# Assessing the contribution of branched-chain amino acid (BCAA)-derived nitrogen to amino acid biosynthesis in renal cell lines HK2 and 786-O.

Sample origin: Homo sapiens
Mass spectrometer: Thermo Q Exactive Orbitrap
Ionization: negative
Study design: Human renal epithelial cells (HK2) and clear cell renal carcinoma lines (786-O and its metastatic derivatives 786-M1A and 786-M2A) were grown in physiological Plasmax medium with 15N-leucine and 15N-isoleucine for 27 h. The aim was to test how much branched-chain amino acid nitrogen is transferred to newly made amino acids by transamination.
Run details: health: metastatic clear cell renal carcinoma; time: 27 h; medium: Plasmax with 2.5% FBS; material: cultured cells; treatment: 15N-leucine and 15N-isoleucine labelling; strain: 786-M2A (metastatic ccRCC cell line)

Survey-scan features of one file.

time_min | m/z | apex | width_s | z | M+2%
17.12 | 118.009 | 7.5e4 | 112 | - | -
17.14 | 129.092 | 5.4e5 | 23 | - | -
17.14 | 361.864 | 5.8e4 | 46 | - | -
17.16 | 122.967 | 4.4e5 | 27 | - | -
17.18 | 166.957 | 4.3e5 | 26 | - | -
17.18 | 140.978 | 3.4e5 | 21 | - | -
17.18 | 219.142 | 5.6e4 | 8 | - | -
17.20 | 157.123 | 9.6e5 | 89 | - | -
17.20 | 94.993 | 8.6e5 | 8 | - | -
17.20 | 85.029 | 2.2e5 | 24 | - | -
17.20 | 76.970 | 2.0e5 | 18 | - | -
17.20 | 146.024 | 1.9e5 | 59 | - | -
17.20 | 117.928 | 1.8e5 | 9 | - | -
17.23 | 160.949 | 6.7e4 | 50 | - | -
17.23 | 659.760 | 5.5e4 | 14 | - | -
17.23 | 467.828 | 5.4e4 | 13 | - | -
17.25 | 169.849 | 5.0e5 | 144 | - | -
17.27 | 123.902 | 6.3e5 | 129 | - | -
17.27 | 101.981 | 2.4e5 | 43 | - | -
17.27 | 125.900 | 2.1e5 | 17 | - | -
17.27 | 715.751 | 6.4e4 | 9 | - | -
17.27 | 160.849 | 5.5e4 | 53 | - | -
17.29 | 120.972 | 2.3e5 | 93 | - | -
17.29 | 171.847 | 1.6e5 | 131 | - | -
17.29 | 140.965 | 1.6e5 | 11 | - | -
17.29 | 127.076 | 1.2e5 | 125 | - | -
17.29 | 219.164 | 7.8e4 | 86 | - | -
17.29 | 662.769 | 7.4e4 | 10 | - | -
17.29 | 629.783 | 7.1e4 | 5 | - | -
17.29 | 682.765 | 5.7e4 | 5 | - | -
17.31 | 105.936 | 8.8e5 | 13 | - | -
17.31 | 167.851 | 3.3e5 | 142 | - | -
17.31 | 118.951 | 2.0e5 | 13 | - | -
17.31 | 169.098 | 1.2e5 | 247 | - | -
17.31 | 117.019 | 1.2e5 | 9 | - | -
17.31 | 200.932 | 9.4e4 | 10 | - | -
17.31 | 205.935 | 7.6e4 | 8 | - | -
17.31 | 160.935 | 7.3e4 | 9 | - | -
17.33 | 107.934 | 4.9e5 | 169 | - | -
17.33 | 288.886 | 2.2e5 | 27 | - | -
17.33 | 194.868 | 1.8e5 | 125 | - | -
17.33 | 180.957 | 1.6e5 | 8 | - | -
17.33 | 136.962 | 1.4e5 | 16 | - | -
17.33 | 130.963 | 9.4e4 | 6 | - | -
17.33 | 180.951 | 6.6e4 | 11 | - | -
17.35 | 224.915 | 4.7e5 | 10 | - | -
17.35 | 158.943 | 4.0e5 | 15 | - | -
17.35 | 196.935 | 3.0e5 | 13 | - | -
17.35 | 134.985 | 1.6e5 | 9 | - | -
17.37 | 258.908 | 1.7e5 | 8 | - | -
17.37 | 246.929 | 1.5e5 | 14 | - | -
17.37 | 142.982 | 1.4e5 | 4 | - | -
17.39 | 291.895 | 9.7e5 | 15 | - | -
17.39 | 100.981 | 3.4e5 | 14 | - | -
17.39 | 200.957 | 2.6e5 | 14 | - | -
17.39 | 323.882 | 1.7e5 | 15 | - | -
17.41 | 394.850 | 7.9e5 | 16 | - | -
17.41 | 264.908 | 3.9e5 | 15 | - | -
17.41 | 370.872 | 3.3e5 | 16 | - | -
17.41 | 500.815 | 3.2e5 | 11 | - | -
17.41 | 420.863 | 1.7e5 | 11 | - | -
17.44 | 228.957 | 6.8e5 | 23 | - | -
17.44 | 434.842 | 6.7e5 | 18 | - | -
17.44 | 311.891 | 6.5e5 | 20 | - | -
17.44 | 162.937 | 5.6e5 | 15 | - | -
17.44 | 162.979 | 5.2e5 | 4 | - | -
17.44 | 610.823 | 3.9e5 | 4 | - | -
17.44 | 503.823 | 3.7e5 | 16 | - | -
17.44 | 266.928 | 2.8e5 | 29 | - | -
17.44 | 458.825 | 2.3e5 | 4 | - | -
17.44 | 227.947 | 2.0e5 | 6 | - | -
17.44 | 180.970 | 1.2e5 | 26 | - | -
17.44 | 184.993 | 1.1e5 | 10 | - | -
17.46 | 84.009 | 7.8e5 | 11 | - | -
17.46 | 162.981 | 5.5e5 | 22 | - | -
17.46 | 314.918 | 4.9e5 | 16 | - | -
17.46 | 674.796 | 4.8e5 | 11 | - | -
17.46 | 230.947 | 4.7e5 | 16 | - | -
17.46 | 436.843 | 3.9e5 | 9 | - | -
17.46 | 162.970 | 3.7e5 | 14 | - | -
17.46 | 187.955 | 3.7e5 | 20 | - | -
17.46 | 334.922 | 3.6e5 | 15 | - | -
17.46 | 146.024 | 3.5e5 | 8 | - | -
17.46 | 473.858 | 3.4e5 | 8 | - | -
17.46 | 184.959 | 3.3e5 | 20 | - | -
17.46 | 180.926 | 2.8e5 | 10 | - | -
17.46 | 540.807 | 2.4e5 | 9 | - | -
17.46 | 85.986 | 1.4e5 | 22 | - | -
17.46 | 188.914 | 1.2e5 | 5 | - | -
17.48 | 162.952 | 9.4e5 | 18 | - | -
17.48 | 228.941 | 6.1e5 | 19 | - | -
17.48 | 228.966 | 5.1e5 | 9 | - | -
17.48 | 208.953 | 4.9e5 | 16 | - | -
17.48 | 363.885 | 4.1e5 | 8 | - | -
17.48 | 165.973 | 3.9e5 | 6 | - | -
17.48 | 100.995 | 3.7e5 | 9 | - | -
17.48 | 293.919 | 3.2e5 | 10 | - | -
17.48 | 396.861 | 3.0e5 | 13 | - | -
17.48 | 83.726 | 2.5e5 | 13 | - | -
17.48 | 376.886 | 1.5e5 | 10 | - | -
17.48 | 372.891 | 1.4e5 | 32 | - | -
17.48 | 321.914 | 1.2e5 | 14 | - | -
17.50 | 162.966 | 9.0e5 | 8 | - | -
17.50 | 408.882 | 5.7e5 | 14 | - | -
17.50 | 719.262 | 5.1e5 | 10 | - | -
17.50 | 211.952 | 4.6e5 | 14 | - | -
17.50 | 82.973 | 4.6e5 | 9 | - | -
17.50 | 580.310 | 4.2e5 | 9 | 2 | -
17.50 | 162.950 | 4.0e5 | 11 | - | -
17.50 | 381.879 | 3.9e5 | 11 | - | -
17.50 | 399.883 | 3.7e5 | 10 | - | -
17.50 | 290.932 | 3.7e5 | 11 | - | -
17.50 | 188.947 | 3.6e5 | 23 | - | -
17.50 | 253.926 | 3.5e5 | 15 | - | -
17.50 | 663.804 | 3.5e5 | 8 | - | -
17.50 | 523.818 | 3.5e5 | 13 | - | -
17.50 | 454.351 | 3.3e5 | 11 | - | -
17.50 | 694.800 | 3.2e5 | 5 | - | -
17.50 | 142.996 | 3.1e5 | 14 | - | -
17.50 | 100.219 | 2.9e5 | 11 | - | -
17.50 | 323.904 | 2.6e5 | 10 | - | -
17.50 | 138.998 | 2.1e5 | 31 | - | -
17.50 | 683.772 | 1.0e5 | 6 | - | -
17.52 | 100.001 | 8.9e5 | 18 | - | -
17.52 | 568.831 | 8.8e5 | 15 | - | -
17.52 | 613.297 | 7.5e5 | 14 | - | -
17.52 | 686.275 | 7.0e5 | 9 | 2 | -
17.52 | 621.813 | 6.7e5 | 10 | - | -
17.52 | 388.887 | 6.0e5 | 13 | - | -
17.52 | 707.768 | 5.5e5 | 11 | - | -
17.52 | 522.862 | 5.2e5 | 13 | - | -
17.52 | 303.908 | 5.1e5 | 14 | - | -
17.52 | 556.804 | 4.7e5 | 13 | - | -
17.52 | 555.824 | 4.6e5 | 15 | - | -
17.52 | 633.293 | 4.4e5 | 9 | 2 | -
17.52 | 359.891 | 3.9e5 | 14 | - | -
17.52 | 574.818 | 3.8e5 | 13 | - | -
17.52 | 191.950 | 3.3e5 | 16 | - | -
17.52 | 715.754 | 3.2e5 | 9 | - | -
17.52 | 297.913 | 3.1e5 | 15 | - | -
17.52 | 655.789 | 2.7e5 | 10 | - | -
17.52 | 470.837 | 1.5e5 | 18 | - | -
17.52 | 716.787 | 1.2e5 | 11 | - | -
17.54 | 295.404 | 9.0e5 | 13 | - | -
17.54 | 400.894 | 8.0e5 | 14 | - | -
17.54 | 397.860 | 7.9e5 | 19 | - | -
17.54 | 560.315 | 7.0e5 | 11 | - | -
17.54 | 696.776 | 7.0e5 | 13 | - | -
17.54 | 462.867 | 6.0e5 | 14 | - | -
17.54 | 643.795 | 5.9e5 | 11 | - | -
17.54 | 99.006 | 5.8e5 | 19 | - | -
17.54 | 537.831 | 5.8e5 | 10 | - | -
17.54 | 82.974 | 5.2e5 | 13 | - | -
17.54 | 450.841 | 4.9e5 | 18 | - | -
17.54 | 417.855 | 4.9e5 | 15 | - | -
17.54 | 576.800 | 4.6e5 | 6 | - | -
17.54 | 588.834 | 4.6e5 | 11 | - | -
17.54 | 431.867 | 3.9e5 | 15 | - | -
17.54 | 495.840 | 3.9e5 | 10 | - | -
17.54 | 355.901 | 3.4e5 | 14 | - | -
17.54 | 257.922 | 2.8e5 | 11 | - | -
17.54 | 690.274 | 2.8e5 | 8 | - | -
17.54 | 480.852 | 2.7e5 | 10 | - | -
17.54 | 340.908 | 1.6e5 | 6 | - | -
17.54 | 184.941 | 1.2e5 | 23 | - | -
17.56 | 237.931 | 8.1e5 | 20 | - | -
17.56 | 164.977 | 7.6e5 | 20 | - | -
17.56 | 609.788 | 4.6e5 | 14 | - | -
17.56 | 383.888 | 4.3e5 | 14 | - | -
17.56 | 124.971 | 4.1e5 | 23 | - | -
17.56 | 228.896 | 4.0e5 | 8 | - | -
17.56 | 244.962 | 3.9e5 | 13 | - | -
17.56 | 271.937 | 2.5e5 | 11 | - | -
17.56 | 637.292 | 2.3e5 | 10 | - | -
17.56 | 334.832 | 1.6e5 | 11 | - | -
17.56 | 79.866 | 9.6e4 | 6 | - | -
17.58 | 640.778 | 9.7e5 | 9 | 1 | -
17.58 | 84.990 | 9.1e5 | 25 | - | -
17.58 | 726.746 | 9.1e5 | 6 | - | -
17.58 | 409.356 | 8.7e5 | 9 | - | -
17.58 | 489.852 | 6.7e5 | 14 | - | -
17.58 | 587.795 | 6.6e5 | 12 | - | -
17.58 | 207.952 | 6.1e5 | 19 | - | -
17.58 | 188.930 | 6.1e5 | 19 | - | -
17.58 | 183.983 | 4.0e5 | 11 | - | -
17.58 | 746.741 | 3.9e5 | 6 | - | -
17.58 | 128.980 | 3.8e5 | 13 | - | -
17.58 | 188.931 | 3.6e5 | 23 | - | -
17.58 | 330.880 | 2.9e5 | 21 | - | -
17.58 | 246.897 | 1.5e5 | 22 | - | -
17.58 | 122.952 | 1.2e5 | 15 | - | -
17.58 | 271.945 | 1.0e5 | 14 | - | -
17.60 | 95.985 | 8.9e5 | 6 | - | -
17.60 | 693.760 | 8.7e5 | 9 | 1 | -
17.60 | 662.772 | 6.8e5 | 9 | - | -
17.60 | 376.370 | 5.0e5 | 13 | - | -
17.60 | 651.780 | 3.2e5 | 8 | - | -
17.60 | 124.983 | 3.1e5 | 8 | - | -
17.60 | 576.819 | 2.4e5 | 9 | - | -
17.60 | 134.973 | 2.3e5 | 20 | - | -
17.60 | 294.955 | 2.1e5 | 20 | - | -
17.60 | 354.924 | 1.3e5 | 19 | - | -
17.63 | 356.374 | 7.1e5 | 8 | - | -
17.63 | 505.826 | 4.0e5 | 8 | - | -
17.63 | 712.750 | 3.5e5 | 9 | - | -
17.63 | 100.995 | 3.5e5 | 10 | - | -
17.63 | 621.283 | 3.5e5 | 6 | 2 | -
17.63 | 180.960 | 2.6e5 | 19 | - | -
17.63 | 122.972 | 2.6e5 | 6 | - | -
17.63 | 571.798 | 1.2e5 | 8 | - | -
17.63 | 169.968 | 9.2e4 | 24 | - | -
17.65 | 606.788 | 9.2e5 | 9 | - | -
17.65 | 681.751 | 6.3e5 | 9 | - | -
17.65 | 670.759 | 4.8e5 | 9 | - | -
17.65 | 417.343 | 4.4e5 | 12 | - | -
17.65 | 701.747 | 4.4e5 | 8 | - | -
17.65 | 689.737 | 4.2e5 | 6 | - | -
17.65 | 584.805 | 4.1e5 | 8 | - | -
17.65 | 465.834 | 4.0e5 | 13 | - | -
17.65 | 595.782 | 3.8e5 | 8 | - | -
17.65 | 405.848 | 3.4e5 | 10 | - | -
17.65 | 484.829 | 3.0e5 | 9 | - | -
17.65 | 538.835 | 2.1e5 | 10 | - | -
17.65 | 511.810 | 1.9e5 | 9 | - | -
17.65 | 188.966 | 1.9e5 | 20 | - | -
17.65 | 122.981 | 1.5e5 | 27 | - | -
17.65 | 184.993 | 1.1e5 | 8 | - | -
17.65 | 100.958 | 6.2e4 | 14 | - | -
17.67 | 293.898 | 8.7e5 | 14 | - | -
17.67 | 359.870 | 8.1e5 | 14 | - | -
17.67 | 575.787 | 6.6e5 | 9 | - | -
17.67 | 302.890 | 6.4e5 | 12 | - | -
17.67 | 469.823 | 5.9e5 | 9 | - | -
17.67 | 326.908 | 5.6e5 | 13 | - | -
17.67 | 622.761 | 5.3e5 | 13 | - | -
17.67 | 312.894 | 5.1e5 | 14 | - | -
17.67 | 392.880 | 5.1e5 | 13 | - | -
17.67 | 418.857 | 4.8e5 | 12 | - | -
17.67 | 636.756 | 4.6e5 | 9 | - | -
17.67 | 100.975 | 3.7e5 | 8 | - | -
17.67 | 583.774 | 3.2e5 | 12 | - | -
17.67 | 656.752 | 3.1e5 | 8 | - | -
17.67 | 498.843 | 2.8e5 | 8 | - | -
17.67 | 342.882 | 2.4e5 | 8 | - | -
17.67 | 450.816 | 2.3e5 | 15 | - | -
17.67 | 188.913 | 2.1e5 | 5 | - | -
17.67 | 425.842 | 2.1e5 | 6 | - | -
17.67 | 224.921 | 1.4e5 | 14 | - | -
17.67 | 697.724 | 1.1e5 | 12 | - | -
17.67 | 138.944 | 7.7e4 | 8 | - | -
17.69 | 684.736 | 6.5e5 | 9 | - | -
17.69 | 456.858 | 6.3e5 | 13 | - | -
17.69 | 378.864 | 5.6e5 | 13 | - | -
17.69 | 432.872 | 4.3e5 | 13 | - | -
17.69 | 477.810 | 4.2e5 | 6 | - | -
17.69 | 580.769 | 3.9e5 | 10 | - | -
17.69 | 162.947 | 3.7e5 | 8 | - | -
17.69 | 253.905 | 3.6e5 | 15 | - | -
17.69 | 399.862 | 2.8e5 | 8 | - | -
17.69 | 481.807 | 2.7e5 | 8 | - | -
17.69 | 603.770 | 2.4e5 | 9 | - | -
17.69 | 372.859 | 2.3e5 | 10 | - | -
17.69 | 485.796 | 2.0e5 | 12 | - | -
17.69 | 199.955 | 1.7e5 | 22 | - | -
17.69 | 611.756 | 1.7e5 | 6 | - | -
17.69 | 494.814 | 1.7e5 | 13 | - | -
17.69 | 122.954 | 1.6e5 | 25 | - | -
17.69 | 624.759 | 8.6e4 | 8 | - | -
17.71 | 266.913 | 8.6e5 | 16 | - | -
17.71 | 660.717 | 8.1e5 | 10 | - | -
17.71 | 371.846 | 7.7e5 | 9 | 1 | -
17.71 | 272.900 | 6.9e5 | 15 | - | -
17.71 | 286.916 | 5.8e5 | 15 | - | -
17.71 | 187.934 | 5.1e5 | 14 | - | -
17.71 | 474.805 | 4.9e5 | 10 | - | -
17.71 | 206.928 | 4.8e5 | 17 | - | -
17.71 | 161.957 | 4.6e5 | 16 | - | -
17.71 | 391.842 | 3.9e5 | 10 | - | -
17.71 | 166.936 | 3.4e5 | 16 | - | -
17.71 | 591.760 | 2.8e5 | 5 | - | -
17.71 | 700.709 | 2.7e5 | 9 | - | -
17.71 | 686.732 | 2.6e5 | 9 | - | -
17.71 | 518.795 | 2.6e5 | 9 | - | -
17.71 | 180.938 | 2.1e5 | 10 | - | -
17.71 | 413.834 | 1.8e5 | 5 | - | -
17.71 | 600.779 | 1.8e5 | 8 | - | -
17.71 | 616.753 | 1.5e5 | 9 | - | -
17.71 | 364.361 | 9.2e4 | 10 | - | -
17.73 | 180.932 | 1.0e6 | 18 | - | -
17.73 | 410.834 | 8.0e5 | 13 | - | -
17.73 | 388.851 | 7.4e5 | 13 | - | -
17.73 | 488.781 | 7.3e5 | 12 | - | -
17.73 | 140.939 | 5.7e5 | 14 | - | -
17.73 | 594.745 | 5.2e5 | 12 | - | -
17.73 | 344.861 | 4.6e5 | 13 | - | -
17.73 | 141.973 | 4.1e5 | 19 | - | -
17.73 | 638.734 | 3.6e5 | 9 | - | -
17.73 | 100.989 | 3.3e5 | 12 | - | -
17.73 | 426.808 | 3.3e5 | 10 | - | -
17.73 | 198.962 | 1.7e5 | 21 | - | -
17.73 | 350.892 | 1.7e5 | 12 | - | -
17.73 | 117.963 | 1.7e5 | 15 | - | -
17.73 | 514.817 | 1.4e5 | 9 | - | -
17.75 | 532.771 | 9.1e5 | 9 | - | -
17.75 | 244.930 | 4.9e5 | 18 | - | -
17.75 | 375.844 | 3.5e5 | 12 | - | -
17.75 | 216.915 | 3.4e5 | 17 | - | -
17.75 | 180.951 | 2.9e5 | 18 | - | -
17.75 | 119.001 | 2.5e5 | 13 | - | -
17.75 | 309.872 | 2.4e5 | 10 | - | -
17.75 | 534.769 | 2.3e5 | 9 | - | -
17.75 | 184.946 | 2.1e5 | 22 | - | -
17.75 | 399.829 | 2.0e5 | 6 | - | -
17.75 | 288.874 | 1.8e5 | 13 | - | -
17.75 | 269.879 | 1.8e5 | 13 | - | -
17.75 | 415.836 | 1.7e5 | 8 | - | -
17.75 | 473.810 | 1.4e5 | 8 | - | -
17.75 | 300.872 | 1.4e5 | 8 | - | -
17.75 | 610.718 | 1.4e5 | 8 | - | -
17.75 | 744.697 | 1.3e5 | 6 | - | -
17.75 | 550.743 | 5.2e4 | 6 | - | -
17.77 | 118.957 | 1.0e6 | 21 | - | -
17.77 | 282.887 | 4.7e5 | 14 | - | -
17.77 | 464.762 | 4.3e5 | 9 | - | -
17.77 | 344.852 | 4.0e5 | 19 | - | -
17.77 | 384.815 | 3.1e5 | 12 | - | -
17.77 | 570.727 | 3.0e5 | 9 | - | -
17.77 | 306.867 | 2.9e5 | 14 | - | -
17.77 | 238.897 | 2.5e5 | 10 | - | -
17.77 | 290.893 | 2.4e5 | 16 | - | -
17.77 | 556.751 | 2.2e5 | 12 | - | -
17.77 | 412.831 | 1.6e5 | 10 | - | -
17.77 | 262.915 | 1.5e5 | 13 | - | -
17.77 | 440.802 | 1.4e5 | 6 | - | -
17.77 | 662.715 | 1.4e5 | 9 | - | -
17.77 | 654.708 | 1.2e5 | 6 | - | -
17.77 | 360.836 | 1.1e5 | 5 | - | -
17.77 | 652.729 | 1.1e5 | 8 | - | -
17.77 | 269.900 | 1.0e5 | 6 | - | -
17.77 | 322.871 | 1.0e5 | 10 | - | -
17.77 | 204.943 | 7.5e4 | 18 | - | -
17.80 | 276.853 | 9.8e5 | 14 | - | -
17.80 | 236.860 | 7.7e5 | 12 | - | -
17.80 | 194.907 | 7.3e5 | 14 | - | -
17.80 | 100.982 | 3.5e5 | 13 | - | -
17.80 | 472.832 | 3.3e5 | 13 | - | -
17.80 | 200.903 | 2.0e5 | 13 | - | -
17.80 | 280.881 | 1.9e5 | 14 | - | -
17.80 | 328.867 | 1.9e5 | 12 | - | -
17.80 | 504.755 | 1.9e5 | 8 | - | -
17.80 | 278.851 | 1.9e5 | 12 | - | -
17.80 | 179.937 | 1.8e5 | 10 | - | -
17.80 | 100.964 | 1.8e5 | 15 | - | -
17.80 | 218.926 | 1.6e5 | 6 | - | -
17.80 | 358.799 | 1.2e5 | 10 | - | -
17.80 | 420.799 | 1.0e5 | 8 | - | -
17.80 | 694.721 | 5.3e4 | 12 | - | -
17.82 | 320.843 | 4.9e5 | 14 | - | -
17.82 | 154.915 | 4.3e5 | 15 | - | -
17.82 | 344.822 | 3.9e5 | 12 | - | -
17.82 | 278.880 | 3.6e5 | 21 | - | -
17.82 | 404.825 | 3.2e5 | 13 | - | -
17.82 | 260.905 | 2.4e5 | 14 | - | -
17.82 | 146.024 | 2.3e5 | 201 | - | -
17.82 | 200.957 | 2.1e5 | 51 | - | -
17.82 | 240.889 | 1.7e5 | 18 | - | -
17.82 | 488.807 | 1.7e5 | 12 | - | -
17.82 | 196.866 | 1.5e5 | 63 | - | -
17.82 | 466.761 | 1.4e5 | 10 | - | -
17.82 | 360.850 | 1.4e5 | 12 | - | -
17.82 | 183.965 | 1.3e5 | 22 | - | -
17.82 | 360.826 | 1.3e5 | 13 | - | -
17.82 | 466.790 | 1.3e5 | 10 | - | -
17.82 | 322.841 | 1.2e5 | 12 | - | -
17.82 | 134.973 | 1.1e5 | 6 | - | -
17.82 | 156.939 | 1.0e5 | 22 | - | -
17.82 | 442.781 | 9.6e4 | 8 | - | -
17.82 | 182.922 | 8.6e4 | 10 | - | -
17.82 | 320.834 | 7.5e4 | 14 | - | -
17.84 | 94.993 | 5.9e5 | 18 | - | -
17.84 | 97.984 | 2.6e5 | 15 | - | -
17.84 | 398.791 | 1.9e5 | 12 | - | -
17.84 | 238.858 | 1.4e5 | 12 | - | -
17.84 | 304.860 | 1.3e5 | 19 | - | -
17.84 | 194.868 | 1.3e5 | 104 | - | -
17.84 | 196.905 | 1.1e5 | 13 | - | -
17.84 | 118.963 | 1.1e5 | 18 | - | -
17.84 | 116.964 | 1.0e5 | 8 | - | -
17.84 | 284.885 | 9.5e4 | 9 | - | -
17.86 | 238.888 | 6.5e5 | 20 | - | -
17.86 | 282.902 | 1.1e5 | 14 | - | -
17.86 | 254.862 | 1.1e5 | 12 | - | -
17.86 | 123.980 | 9.0e4 | 9 | - | -
17.86 | 144.954 | 8.7e4 | 15 | - | -
17.86 | 390.849 | 8.0e4 | 13 | - | -
17.86 | 116.972 | 6.5e4 | 8 | - | -
17.88 | 84.009 | 6.9e5 | 92 | - | -
17.88 | 172.916 | 5.6e5 | 22 | - | -
17.88 | 410.822 | 1.9e5 | 22 | - | -
17.88 | 100.982 | 1.8e5 | 6 | - | -
